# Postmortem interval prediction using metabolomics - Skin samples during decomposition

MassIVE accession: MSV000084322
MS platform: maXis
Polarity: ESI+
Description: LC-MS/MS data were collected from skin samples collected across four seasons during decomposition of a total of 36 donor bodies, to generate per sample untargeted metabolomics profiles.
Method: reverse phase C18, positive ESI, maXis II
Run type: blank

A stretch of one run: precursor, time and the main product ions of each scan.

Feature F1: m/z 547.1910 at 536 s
503.0918[147]
453.9747[194]
393.3104[37]
377.8237[110]
377.1532[154]
376.8902[90]
365.1642[57]
340.0991[184]
339.0933[134]
338.1102[571]
338.0544[254]
337.0988[999]
337.0157[277]
305.1381[53]
267.1121[197]
236.1390[187]
233.0782[388]
207.0778[137]
207.0169[144]
197.1799[187]

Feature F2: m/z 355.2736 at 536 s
353.3555[559]
353.2663[619]
353.2051[559]
335.3273[999]
331.3074[919]
312.2545[699]
222.0250[579]

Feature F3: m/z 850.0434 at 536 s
808.9901[194]
808.0129[999]
693.9606[175]
675.9622[205]
563.9594[108]
545.3231[164]
533.0323[102]
508.9985[145]
451.9577[113]
431.8967[140]
422.8559[159]
412.7574[127]
366.1456[118]
365.1214[353]
353.7690[121]
340.1932[145]
338.1112[213]
338.0819[105]
338.0341[110]
337.1029[434]
261.0945[132]
244.9119[183]

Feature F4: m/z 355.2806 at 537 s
353.1733[672]
333.7508[569]
282.2767[689]
279.1869[620]
263.0534[672]
222.0532[999]

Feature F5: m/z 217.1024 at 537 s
217.1009[999]
188.1594[220]
176.9493[216]
139.0803[441]
124.0816[235]
80.9433[52]

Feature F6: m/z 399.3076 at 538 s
399.3135[999]
397.2809[59]
339.1109[41]
302.8253[46]
225.0051[55]
175.0392[53]
126.1123[117]

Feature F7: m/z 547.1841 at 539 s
503.0737[157]
471.8712[169]
464.9641[161]
377.1724[169]
341.9704[97]
339.1974[85]
338.1139[189]
338.0878[149]
337.1061[999]
337.0931[814]
320.0772[185]
281.1363[161]
279.0760[72]
238.1062[145]
237.1059[201]
235.1120[153]
234.0772[214]
233.0818[129]
229.1025[137]
203.0545[169]
95.0918[226]
80.9494[250]

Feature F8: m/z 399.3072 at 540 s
399.3113[999]
397.3050[130]
353.8056[84]
338.1069[40]
337.1040[332]
337.0676[124]
337.0381[78]
332.0276[61]
303.2054[144]
237.1531[95]
163.0779[150]

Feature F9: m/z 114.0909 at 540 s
114.0932[999]
114.0739[286]
114.0467[119]
113.0748[113]

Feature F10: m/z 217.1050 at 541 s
217.1044[999]
112.2239[41]

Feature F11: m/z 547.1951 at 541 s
545.0703[65]
539.5234[71]
489.2850[46]
484.9591[49]
371.1499[52]
366.1287[65]
365.1300[49]
339.1064[46]
338.1107[209]
337.1074[999]
337.0503[71]
329.1705[56]
323.1585[79]
323.1177[67]
315.2130[44]
309.1810[57]
307.1458[59]
286.0317[52]
262.2162[56]
233.0842[74]
233.0604[126]
183.2127[85]

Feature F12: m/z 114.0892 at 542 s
114.2852[53]
114.0928[999]
114.0690[374]
113.0680[184]

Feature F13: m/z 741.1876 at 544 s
528.8937[88]
505.1260[102]
505.1039[91]
504.0928[111]
503.1252[366]
503.0457[117]
447.0790[92]
431.1041[143]
430.0791[147]
429.0896[283]
415.0331[225]
365.1305[88]
359.0342[111]
358.8856[95]
356.0630[106]
355.0663[144]
337.1044[190]
301.0576[137]
300.0355[110]
299.0603[999]
248.8695[96]
239.0934[188]

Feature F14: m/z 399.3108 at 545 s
393.8713[288]
390.1780[322]
358.2976[898]
341.2008[779]
339.1133[677]
338.0869[948]
337.1050[186]
337.0599[322]
285.1513[915]
235.0352[220]
230.0023[999]

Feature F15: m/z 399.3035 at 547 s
341.2105[324]
338.1188[999]
337.0970[909]
245.0708[360]

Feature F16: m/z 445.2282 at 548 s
445.2310[999]
443.3215[315]
430.0951[111]
389.1761[100]
381.8325[127]
345.0894[100]
337.1071[77]
315.1038[97]
301.9131[75]
289.1800[127]
277.0553[130]
275.0390[100]
233.0750[97]
219.0538[144]
166.1197[144]
146.0462[75]
132.1003[141]

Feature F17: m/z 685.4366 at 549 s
685.4458[999]
665.4245[61]
439.1938[66]
372.1075[73]
369.2584[60]
368.1335[63]
367.1516[77]
366.1299[92]
365.1345[61]
359.0308[75]
339.1137[74]
338.0804[89]
337.0996[91]
313.0432[67]
311.1723[87]
301.2180[105]
269.2133[73]
250.8556[61]
182.0775[60]
175.0125[56]
171.0153[80]
87.0430[82]

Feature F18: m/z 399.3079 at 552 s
399.3094[999]
397.3390[75]
397.2721[86]
340.1160[124]
339.0586[187]
338.1077[179]
337.1073[250]
333.0047[81]
300.1674[89]
269.1455[132]
170.1270[167]

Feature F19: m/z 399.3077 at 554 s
399.3031[999]
397.2732[65]
339.1060[150]
338.2509[50]
338.0940[106]
337.0989[256]
218.0405[69]

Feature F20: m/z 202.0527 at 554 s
202.0520[999]
183.0932[182]

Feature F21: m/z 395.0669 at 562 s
393.2737[85]
393.1991[104]
377.3303[113]
338.0914[310]
337.1050[999]
337.0018[147]
336.9547[130]
259.1674[104]
252.1402[90]
195.1163[175]
109.1014[135]

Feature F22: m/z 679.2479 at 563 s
366.1389[223]
365.1341[999]
338.1089[73]
337.1029[451]
337.0152[20]

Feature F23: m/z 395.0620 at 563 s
393.0802[124]
377.3286[145]
368.2018[74]
367.2101[147]
366.1717[124]
338.3216[46]
338.0849[167]
337.1055[999]
336.9093[137]
325.1451[84]
283.0990[99]
134.0839[160]
107.0744[145]
80.9488[101]

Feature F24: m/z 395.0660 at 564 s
377.3317[77]
377.2980[155]
377.1754[98]
339.1024[155]
338.1272[98]
338.0865[100]
337.1059[999]
233.0834[126]

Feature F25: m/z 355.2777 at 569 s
353.2854[500]
353.2422[625]
338.3466[656]
337.2921[765]
336.2292[578]
307.1689[890]
297.1408[500]
288.9452[827]
255.0535[843]
222.0521[656]
206.0540[999]
205.0066[625]
191.9001[734]
182.8914[968]

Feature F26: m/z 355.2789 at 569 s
355.2780[999]
353.1604[79]
353.1171[41]
318.0324[65]
297.1474[87]

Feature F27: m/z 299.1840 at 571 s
297.1260[739]
281.2284[659]
258.0272[659]
242.0582[999]
229.0792[979]
209.1359[400]

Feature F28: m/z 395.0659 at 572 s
393.2222[59]
377.3293[173]
377.2896[53]
361.2330[49]
349.1832[49]
341.0333[25]
340.1081[20]
338.0959[59]
338.0505[70]
337.0985[999]
337.0501[213]
279.0476[86]
242.8481[87]
233.0779[109]
151.0764[85]

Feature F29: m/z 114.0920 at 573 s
114.0918[999]
114.0719[307]

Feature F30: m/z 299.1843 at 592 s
299.1822[999]
269.2113[140]
260.2900[152]
255.0628[92]
